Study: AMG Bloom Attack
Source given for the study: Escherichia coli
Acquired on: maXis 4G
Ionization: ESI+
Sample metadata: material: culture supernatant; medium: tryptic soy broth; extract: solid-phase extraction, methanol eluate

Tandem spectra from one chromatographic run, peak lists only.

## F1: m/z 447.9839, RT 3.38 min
STRONG, > 33 %: 447.9841	419.9992	216.0050	170.0209	187.9829	401.9942	206.0266	169.0018	168.0017
MEDIUM, 8–33 %: 116.0181	214.9856	374.0152	420.9948	235.0354

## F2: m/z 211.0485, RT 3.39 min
STRONG, > 33 %: 211.0474
MEDIUM, 8–33 %: 98.0154	86.0563
WEAK, ≤ 8 %: 154.0035	183.0652	138.0637	110.0159	126.9953	132.0400	167.9886	84.0071	84.0408	152.9949	156.9690

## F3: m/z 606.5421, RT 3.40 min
STRONG, > 33 %: 230.0096	344.0282	136.0132
MEDIUM, 8–33 %: 154.0526	583.0593	217.0365	365.0547	227.0006	155.0102	342.0276	594.0538	182.0352	183.0664	86.0570

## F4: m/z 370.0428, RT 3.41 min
STRONG, > 33 %: 273.0117	229.0506	300.9929	177.9800
MEDIUM, 8–33 %: 205.9609	183.0658	86.0566	274.0120	187.9605	301.9982
WEAK, ≤ 8 %: 159.9816	211.0460	178.9811	230.0567

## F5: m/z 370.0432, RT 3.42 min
STRONG, > 33 %: 273.0124	300.9925	229.0501	177.9797
MEDIUM, 8–33 %: 205.9628	183.0650	301.9953	274.0145	211.0493	86.0568
WEAK, ≤ 8 %: 159.9745	230.0568	178.9787	206.9649

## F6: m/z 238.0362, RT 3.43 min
STRONG, > 33 %: 178.0410	238.0357
MEDIUM, 8–33 %: 136.0495	148.0069	179.0436
WEAK, ≤ 8 %: 150.0568	180.0528	192.9855	194.9395	115.0017	122.0426	151.0621	194.0059	122.0050

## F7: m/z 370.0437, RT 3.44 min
STRONG, > 33 %: 273.0093	229.0512	300.9922	177.9800
MEDIUM, 8–33 %: 205.9664	183.0651	301.9979	86.0574	274.0130	241.0428	132.0417	211.0468
WEAK, ≤ 8 %: 242.0284	131.9964

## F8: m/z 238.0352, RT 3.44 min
STRONG, > 33 %: 238.0367	178.0412
MEDIUM, 8–33 %: 136.0534	137.0319	119.0330	150.0589
WEAK, ≤ 8 %: 158.0029	178.1323	123.9821	136.0279	84.0428	95.0272	181.9787	121.0082

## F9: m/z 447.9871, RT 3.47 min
STRONG, > 33 %: 187.9861
MEDIUM, 8–33 %: 447.9897	420.0001	144.0168	319.0062	188.9873	316.9644	145.9957	118.0120	168.0033	119.0168
WEAK, ≤ 8 %: 169.9882	170.0110	156.0081

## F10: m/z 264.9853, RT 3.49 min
STRONG, > 33 %: 264.9871
MEDIUM, 8–33 %: 137.0448	263.0043	115.0595	197.0392	203.0305	219.9257	96.0446	120.0258	86.0577	222.0480
WEAK, ≤ 8 %: 104.0027	108.9862	260.9447

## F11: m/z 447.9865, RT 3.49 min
STRONG, > 33 %: 187.9856	447.9819
MEDIUM, 8–33 %: 145.9967	144.0152	243.0046	136.0143	316.9764	273.0177	189.9927	116.0175	229.0474	86.0577	215.9933	235.0321

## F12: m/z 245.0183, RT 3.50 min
STRONG, > 33 %: 245.0180	120.0287
MEDIUM, 8–33 %: 154.0008	223.9490	218.9900	86.0537	132.0464	154.0572	181.0530	197.0373	172.9444	118.9590	130.9933	146.0020

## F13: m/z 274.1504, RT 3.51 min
STRONG, > 33 %: 274.1514
MEDIUM, 8–33 %: 149.9898	132.9727	228.0371
WEAK, ≤ 8 %: 104.0035	127.0530	256.1482	106.0362	88.0341	150.9953	228.0665	120.0091	228.0080	241.9920

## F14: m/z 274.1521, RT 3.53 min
STRONG, > 33 %: 274.1519
MEDIUM, 8–33 %: 149.9906	228.0429
WEAK, ≤ 8 %: 242.0301	104.0072	160.9952	260.9907	76.9858	159.0191	196.9378	233.0255	237.0050	257.8171	210.0258

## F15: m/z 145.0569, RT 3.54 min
STRONG, > 33 %: 145.0563	89.0194	103.0272
MEDIUM, 8–33 %: 84.9215	83.0096	75.0098	102.9256	120.9212	121.9092	83.0455
WEAK, ≤ 8 %: 97.0182	124.9663	76.0107	87.0098

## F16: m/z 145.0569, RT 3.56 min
STRONG, > 33 %: 145.0567	89.0184
MEDIUM, 8–33 %: 101.0115	98.0319	133.0077	84.9914	118.0141	126.9732	98.9958	129.9624
WEAK, ≤ 8 %: 109.0492	85.9532	103.0281	138.9314

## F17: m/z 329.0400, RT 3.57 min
STRONG, > 33 %: 148.0080	208.0049	329.0363
MEDIUM, 8–33 %: 149.0122
WEAK, ≤ 8 %: 151.9682	93.9864	244.0251	209.0075	128.0484	101.0260	170.0268	296.2017	84.0072	119.9880

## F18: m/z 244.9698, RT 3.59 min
STRONG, > 33 %: 244.9695
MEDIUM, 8–33 %: 120.0274
WEAK, ≤ 8 %: 154.0056	124.0354	217.0367	181.0191	197.0415	158.0118	176.9493	127.9951	201.9743	202.9430	184.1234	226.0744

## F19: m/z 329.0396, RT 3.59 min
STRONG, > 33 %: 148.0089	329.0403	208.0052
MEDIUM, 8–33 %: 149.0130	304.9065	93.9892
WEAK, ≤ 8 %: 186.9445	154.9962	137.0694	256.9362	258.9085	146.0028	205.8787	84.9246

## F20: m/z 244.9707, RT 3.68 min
STRONG, > 33 %: 244.9718
MEDIUM, 8–33 %: 120.0270	154.0059	217.0412	171.0030
WEAK, ≤ 8 %: 179.9012	80.9982	105.0206	121.0313	124.0316	165.0074	167.9145	182.8784	218.0395

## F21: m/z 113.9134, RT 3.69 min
STRONG, > 33 %: 90.9069	113.9133
MEDIUM, 8–33 %: 90.8615	90.9593	95.0454

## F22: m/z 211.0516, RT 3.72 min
STRONG, > 33 %: 211.0510
MEDIUM, 8–33 %: 86.0591
WEAK, ≤ 8 %: 154.0022	86.0424	98.0176	138.0674	155.0099	183.0717	184.0696	153.0014	168.0698	174.9487	178.9779	125.0160

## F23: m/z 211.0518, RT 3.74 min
STRONG, > 33 %: 211.0528
MEDIUM, 8–33 %: 183.0683	86.0566
WEAK, ≤ 8 %: 154.0048	98.0148	173.9576	138.0835	189.0814	126.0367	184.0642	185.0820	186.8829	138.0660	167.0577

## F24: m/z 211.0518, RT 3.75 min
STRONG, > 33 %: 211.0491
MEDIUM, 8–33 %: 86.0586
WEAK, ≤ 8 %: 114.0440	98.0176	183.0715	138.0686	125.9748	193.0496	111.9854	168.0679	155.0912	162.9559	105.0235	127.9313

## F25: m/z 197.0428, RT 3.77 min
STRONG, > 33 %: 197.0429
MEDIUM, 8–33 %: 169.0597	154.0061
WEAK, ≤ 8 %: 98.0181	154.8721	124.0550	141.0707	125.0166	86.0631	100.0320	115.8874	127.0306	117.0168	171.9130

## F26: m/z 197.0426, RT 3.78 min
STRONG, > 33 %: 197.0424
MEDIUM, 8–33 %: 169.0584	154.0042
WEAK, ≤ 8 %: 98.0142	100.0331	152.9815	169.0904	172.9003	192.9401	118.8699	129.0447	155.0125	174.9000	101.0393

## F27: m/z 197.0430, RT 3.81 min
STRONG, > 33 %: 197.0424
MEDIUM, 8–33 %: 169.0595	154.0058	169.0862
WEAK, ≤ 8 %: 98.0173	170.0610	142.0755	180.0233	174.8983	112.0037	154.9049	125.9904	138.0307	112.9744

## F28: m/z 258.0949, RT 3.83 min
STRONG, > 33 %: 132.0441	86.0586
MEDIUM, 8–33 %: 127.0559	212.1104
WEAK, ≤ 8 %: 258.0938	133.0480	133.0270	109.0536	128.0569	87.0613	198.0445	132.1009	152.0135

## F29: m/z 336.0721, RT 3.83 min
STRONG, > 33 %: 182.0030	136.0166
MEDIUM, 8–33 %: 164.9835	91.0147
WEAK, ≤ 8 %: 183.0015	79.0186	330.9818	122.9906	118.9977	216.9181	229.0604	119.9920	166.9780	305.8965

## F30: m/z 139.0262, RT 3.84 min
STRONG, > 33 %: 139.0263
MEDIUM, 8–33 %: 121.0187	109.0153	120.9746	96.0029	136.9703

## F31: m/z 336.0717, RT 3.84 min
STRONG, > 33 %: 182.0009
MEDIUM, 8–33 %: 164.9821	136.0157	330.9784	120.0243	270.9622	116.0212	200.0068	86.0580	290.9597	183.0055	205.9869	233.0326	303.0422

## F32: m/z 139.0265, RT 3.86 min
STRONG, > 33 %: 139.0256
MEDIUM, 8–33 %: 121.0233	96.0284	108.0406	109.0333
WEAK, ≤ 8 %: 105.9868	80.9979	108.9120	99.0382	122.0109	134.9551	96.0137

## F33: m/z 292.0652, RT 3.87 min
STRONG, > 33 %: 120.0287	166.0153
MEDIUM, 8–33 %: 127.0571
WEAK, ≤ 8 %: 121.0307	167.0190	292.0635	165.9742	290.0331	211.0531	82.0302	178.9273	215.9978	122.0133	246.0818

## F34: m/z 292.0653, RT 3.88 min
STRONG, > 33 %: 166.0147	120.0277
MEDIUM, 8–33 %: 167.0197	127.0588	121.0321
WEAK, ≤ 8 %: 109.0540

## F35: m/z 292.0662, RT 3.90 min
STRONG, > 33 %: 120.0286	166.0144
MEDIUM, 8–33 %: 127.0577	121.0325
WEAK, ≤ 8 %: 165.9806	167.0195	233.0183	240.9584	130.9842	154.9496	194.8601	166.0572	290.1491	128.0617

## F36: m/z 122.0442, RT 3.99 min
STRONG, > 33 %: 105.0252
MEDIUM, 8–33 %: 122.0434	106.0283

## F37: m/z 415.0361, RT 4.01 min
STRONG, > 33 %: 119.0352
MEDIUM, 8–33 %: 135.0232	120.0388
WEAK, ≤ 8 %: 107.0405	129.0004	117.0212	133.0088

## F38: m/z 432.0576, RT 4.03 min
STRONG, > 33 %: 119.0350	135.0236
MEDIUM, 8–33 %: 120.0389	107.0409	281.0174
WEAK, ≤ 8 %: 147.0005	415.0330	136.0256	299.9790	232.9785	110.9958	241.9826	169.0062	133.0134

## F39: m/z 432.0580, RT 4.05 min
STRONG, > 33 %: 119.0353
MEDIUM, 8–33 %: 135.0243	107.0399	120.0384	415.0413	281.0162
WEAK, ≤ 8 %: 133.0117	136.0257	232.9786	108.0452	147.0072	84.9916	83.0142	108.0162

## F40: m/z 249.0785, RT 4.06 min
STRONG, > 33 %: 249.0778
MEDIUM, 8–33 %: 119.0336	177.9879	135.0267	229.9832	169.9211	126.0027	176.0323	156.9724	242.0259	81.0373	188.9255	238.9918	98.9270

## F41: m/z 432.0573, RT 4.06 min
STRONG, > 33 %: 119.0363	135.0219
MEDIUM, 8–33 %: 415.0370	136.0235	107.0408	281.0195	417.0508	147.0068	186.0429
WEAK, ≤ 8 %: 225.9604	335.0074	382.3342	180.8549	244.0629

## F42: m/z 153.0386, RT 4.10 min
STRONG, > 33 %: 153.0377
MEDIUM, 8–33 %: 135.0341	107.0185	113.9211	130.9731
WEAK, ≤ 8 %: 106.0282	132.9573	139.9996	127.0322	115.9544	124.0341	118.8707	112.9093	109.0271

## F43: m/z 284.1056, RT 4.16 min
STRONG, > 33 %: 132.0466	86.0610
MEDIUM, 8–33 %: 135.0638	228.9954	209.0839	272.3060	195.0130	244.8812
WEAK, ≤ 8 %: 74.9007	182.8735	266.9996	262.8225	131.8607	238.7628

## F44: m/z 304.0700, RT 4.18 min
STRONG, > 33 %: 149.9964	104.0094
MEDIUM, 8–33 %: 256.0887	270.0355	95.0466	155.0819
WEAK, ≤ 8 %: 103.9938	132.9742	273.9210	302.1804	81.0396	85.0657	280.7658	199.0628

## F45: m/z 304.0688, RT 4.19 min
STRONG, > 33 %: 149.9967
MEDIUM, 8–33 %: 104.0102	132.9790
WEAK, ≤ 8 %: 85.0690	81.0115	257.1725	137.0749	256.0872	220.0093	155.0683	95.0452	265.0431	166.0973	105.0075

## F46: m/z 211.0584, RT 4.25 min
STRONG, > 33 %: 211.0576
MEDIUM, 8–33 %: 86.0607	98.0199
WEAK, ≤ 8 %: 114.0463	183.0733	127.0355	189.0112	154.0128	84.0424	191.0311	162.9887	136.0457	76.9336	82.9880

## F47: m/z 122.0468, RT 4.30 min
STRONG, > 33 %: 105.0268
MEDIUM, 8–33 %: 122.0462	106.0312
WEAK, ≤ 8 %: 79.0214

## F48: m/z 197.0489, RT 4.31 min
STRONG, > 33 %: 197.0490
MEDIUM, 8–33 %: 98.0213	154.0118	169.0698
WEAK, ≤ 8 %: 124.0580	155.9736	113.8920	151.9174	179.0237	170.0680	141.0698	152.0435	86.9883	100.0202

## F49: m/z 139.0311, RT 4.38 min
STRONG, > 33 %: 139.0319	121.0197
MEDIUM, 8–33 %: 108.0247	116.9324	103.0121	109.0318
WEAK, ≤ 8 %: 132.9563	114.8487

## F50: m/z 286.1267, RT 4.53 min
STRONG, > 33 %: 132.0488	86.0620
MEDIUM, 8–33 %: 155.0840	133.0543	87.0664	131.0503
WEAK, ≤ 8 %: 175.0168	286.1284	127.0386	178.0653	231.1129	111.0255	227.9046	144.0518

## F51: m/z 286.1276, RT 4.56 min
STRONG, > 33 %: 132.0508	86.0627
MEDIUM, 8–33 %: 95.0500	116.0259	155.0805	110.0264	133.0511
WEAK, ≤ 8 %: 251.0489	206.0508	132.0107	250.7680	243.0437	141.0712	284.1936

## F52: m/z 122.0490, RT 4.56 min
STRONG, > 33 %: 105.0286	122.0496
MEDIUM, 8–33 %: 106.0320

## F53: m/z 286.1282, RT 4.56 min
STRONG, > 33 %: 132.0505	86.0616
MEDIUM, 8–33 %: 85.0694	240.8607	155.0818	116.0280	206.0131	252.0535	251.0551
WEAK, ≤ 8 %: 133.0559	261.0545	118.0373	136.8758	198.9691

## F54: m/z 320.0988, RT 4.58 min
STRONG, > 33 %: 166.0219	120.0334
MEDIUM, 8–33 %: 167.0249
WEAK, ≤ 8 %: 107.0055	316.9833	155.0812	168.0360	103.0174	104.0157	137.0780	252.0240	95.0472	121.0349	184.0316

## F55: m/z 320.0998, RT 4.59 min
STRONG, > 33 %: 166.0222	120.0347
MEDIUM, 8–33 %: 155.0847
WEAK, ≤ 8 %: 121.0384	167.0249	103.0186	85.0656	149.0066	81.0360	95.0504

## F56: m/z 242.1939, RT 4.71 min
STRONG, > 33 %: 242.1933
MEDIUM, 8–33 %: 197.0515	159.9084	198.0376	199.9801	83.0038	127.0127	107.0389	118.8751	177.9025	120.0287	192.9718	157.0023	238.8404

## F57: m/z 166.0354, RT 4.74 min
STRONG, > 33 %: 124.0409	166.0346
MEDIUM, 8–33 %: 84.9260	137.9346	147.0660	103.0200	120.0428	123.0489	151.0523	139.0746	149.0269	94.0327	139.0335
WEAK, ≤ 8 %: 102.9333

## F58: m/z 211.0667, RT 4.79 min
STRONG, > 33 %: 211.0679
MEDIUM, 8–33 %: 86.0641	183.0820
WEAK, ≤ 8 %: 155.0205	188.8554	98.0232	168.0169	166.0653	119.0215	187.9457	182.0233	194.0402	150.0371	114.0479

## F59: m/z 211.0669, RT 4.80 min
STRONG, > 33 %: 211.0676
MEDIUM, 8–33 %: 86.0650	183.0839	98.0264
WEAK, ≤ 8 %: 138.0794	155.0265	154.0165	130.9940	114.0485	167.1037	95.0235	125.9833	166.9442	194.0502

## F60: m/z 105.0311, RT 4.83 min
STRONG, > 33 %: 105.0309
MEDIUM, 8–33 %: 79.0258	103.0162

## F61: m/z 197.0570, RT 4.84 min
STRONG, > 33 %: 197.0567
MEDIUM, 8–33 %: 169.0711	154.0177	141.0875
WEAK, ≤ 8 %: 98.0258	150.0363	124.0653	183.0402	125.0295	162.9845	171.9416	112.8866	129.0513	194.0074

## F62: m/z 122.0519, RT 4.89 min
STRONG, > 33 %: 105.0313
MEDIUM, 8–33 %: 122.0504
WEAK, ≤ 8 %: 106.0329	79.0255

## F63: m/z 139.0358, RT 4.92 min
STRONG, > 33 %: 139.0353
MEDIUM, 8–33 %: 121.0278	110.9901	81.9965	109.0297
WEAK, ≤ 8 %: 94.0300

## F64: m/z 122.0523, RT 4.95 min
STRONG, > 33 %: 105.0323
MEDIUM, 8–33 %: 122.0528	106.0334
WEAK, ≤ 8 %: 79.0253	103.0176	83.0297

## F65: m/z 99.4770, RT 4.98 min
STRONG, > 33 %: 96.9741
MEDIUM, 8–33 %: 96.9944	87.9937	95.9743	78.9897	86.9737

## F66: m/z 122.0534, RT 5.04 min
STRONG, > 33 %: 105.0325
MEDIUM, 8–33 %: 122.0529	106.0350
WEAK, ≤ 8 %: 87.9896

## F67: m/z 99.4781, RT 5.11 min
STRONG, > 33 %: 96.9758
MEDIUM, 8–33 %: 97.9733	96.9965	86.9712	92.9172	87.9947

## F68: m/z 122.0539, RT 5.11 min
STRONG, > 33 %: 105.0328
MEDIUM, 8–33 %: 122.0546	106.0362
WEAK, ≤ 8 %: 79.0276	106.9770

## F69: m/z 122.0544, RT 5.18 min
STRONG, > 33 %: 105.0331
MEDIUM, 8–33 %: 122.0551
WEAK, ≤ 8 %: 79.0268	103.0196

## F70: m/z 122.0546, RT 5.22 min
STRONG, > 33 %: 105.0334
MEDIUM, 8–33 %: 122.0560	106.0368
WEAK, ≤ 8 %: 79.0300	103.0165	111.9765	88.9720

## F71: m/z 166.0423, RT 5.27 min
STRONG, > 33 %: 84.9317	166.0401	124.0453	120.0413
MEDIUM, 8–33 %: 139.0750	161.9579	102.9345	148.0255	124.0727	123.0485	96.0467	116.9759	125.9446	138.9954

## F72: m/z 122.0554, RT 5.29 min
STRONG, > 33 %: 105.0344
MEDIUM, 8–33 %: 122.0562	79.0279
WEAK, ≤ 8 %: 106.0369	103.0195

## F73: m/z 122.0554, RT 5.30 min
STRONG, > 33 %: 105.0345
MEDIUM, 8–33 %: 122.0550
WEAK, ≤ 8 %: 106.0403	79.0290

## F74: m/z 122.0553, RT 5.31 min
STRONG, > 33 %: 105.0344
MEDIUM, 8–33 %: 122.0550	106.0384
WEAK, ≤ 8 %: 79.0290

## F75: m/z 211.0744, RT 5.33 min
STRONG, > 33 %: 211.0738
MEDIUM, 8–33 %: 98.0286	86.0668	183.0914
WEAK, ≤ 8 %: 138.0837	154.0231	87.0696	111.0231	151.0113	206.9184	82.0465	155.0873	83.0575	187.9047

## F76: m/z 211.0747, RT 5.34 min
STRONG, > 33 %: 211.0749
MEDIUM, 8–33 %: 86.0675	98.0274
WEAK, ≤ 8 %: 114.0439	183.0884	154.0295	135.0530	161.0962	185.1089	127.0416	172.0232	147.0510	110.0380	193.0698

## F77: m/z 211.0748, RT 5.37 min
STRONG, > 33 %: 211.0760
MEDIUM, 8–33 %: 86.0683	98.0249	183.0903	154.0200
WEAK, ≤ 8 %: 82.9172	169.0159	99.0376	87.0687	166.0801	138.0774	114.0523	194.0511	168.0219

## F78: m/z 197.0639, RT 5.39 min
STRONG, > 33 %: 197.0631
MEDIUM, 8–33 %: 169.0788	98.0285
WEAK, ≤ 8 %: 153.0752	125.0717	194.0178	110.9278	134.0174	154.0269	152.0545	153.8841	129.0509	173.0489	140.8999

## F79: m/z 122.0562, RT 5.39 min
STRONG, > 33 %: 105.0351
MEDIUM, 8–33 %: 122.0553
WEAK, ≤ 8 %: 106.0381	79.0284	106.9775	83.0278

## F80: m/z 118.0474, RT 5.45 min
STRONG, > 33 %: 118.0467
MEDIUM, 8–33 %: 94.9117
WEAK, ≤ 8 %: 75.9230	76.9094	96.9779

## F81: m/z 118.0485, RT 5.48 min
STRONG, > 33 %: 118.0496
MEDIUM, 8–33 %: 94.9125
WEAK, ≤ 8 %: 114.9679	112.9164	96.9663	76.9078	96.9849	74.9033

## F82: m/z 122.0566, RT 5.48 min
STRONG, > 33 %: 105.0359
MEDIUM, 8–33 %: 122.0568	106.0402
WEAK, ≤ 8 %: 89.9903	106.0011	83.0129

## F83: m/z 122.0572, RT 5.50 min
STRONG, > 33 %: 105.0357
MEDIUM, 8–33 %: 122.0569
WEAK, ≤ 8 %: 106.0377	79.0254

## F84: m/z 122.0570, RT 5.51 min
STRONG, > 33 %: 105.0353
MEDIUM, 8–33 %: 122.0578	106.0390
WEAK, ≤ 8 %: 103.0208	96.9997

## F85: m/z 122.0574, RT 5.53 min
STRONG, > 33 %: 105.0363
MEDIUM, 8–33 %: 122.0575	106.0399
WEAK, ≤ 8 %: 79.0244	106.0241	105.0003

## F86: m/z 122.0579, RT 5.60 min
STRONG, > 33 %: 105.0369
MEDIUM, 8–33 %: 122.0544	106.0413
WEAK, ≤ 8 %: 105.0112	103.0223	116.9329	75.9288

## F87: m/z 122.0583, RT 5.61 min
STRONG, > 33 %: 105.0361
MEDIUM, 8–33 %: 122.0571
WEAK, ≤ 8 %: 104.9985	79.0288	106.0388	98.0184

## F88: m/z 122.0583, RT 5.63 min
STRONG, > 33 %: 105.0376
MEDIUM, 8–33 %: 122.0579
WEAK, ≤ 8 %: 106.0402

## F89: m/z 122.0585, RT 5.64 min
STRONG, > 33 %: 105.0373	122.0589
WEAK, ≤ 8 %: 106.0394	79.0321

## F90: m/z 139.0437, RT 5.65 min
STRONG, > 33 %: 139.0422
MEDIUM, 8–33 %: 121.0385	109.0401	121.0086
WEAK, ≤ 8 %: 82.0017	82.0398	126.9332

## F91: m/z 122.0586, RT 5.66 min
STRONG, > 33 %: 105.0377
MEDIUM, 8–33 %: 122.0587
WEAK, ≤ 8 %: 106.0446
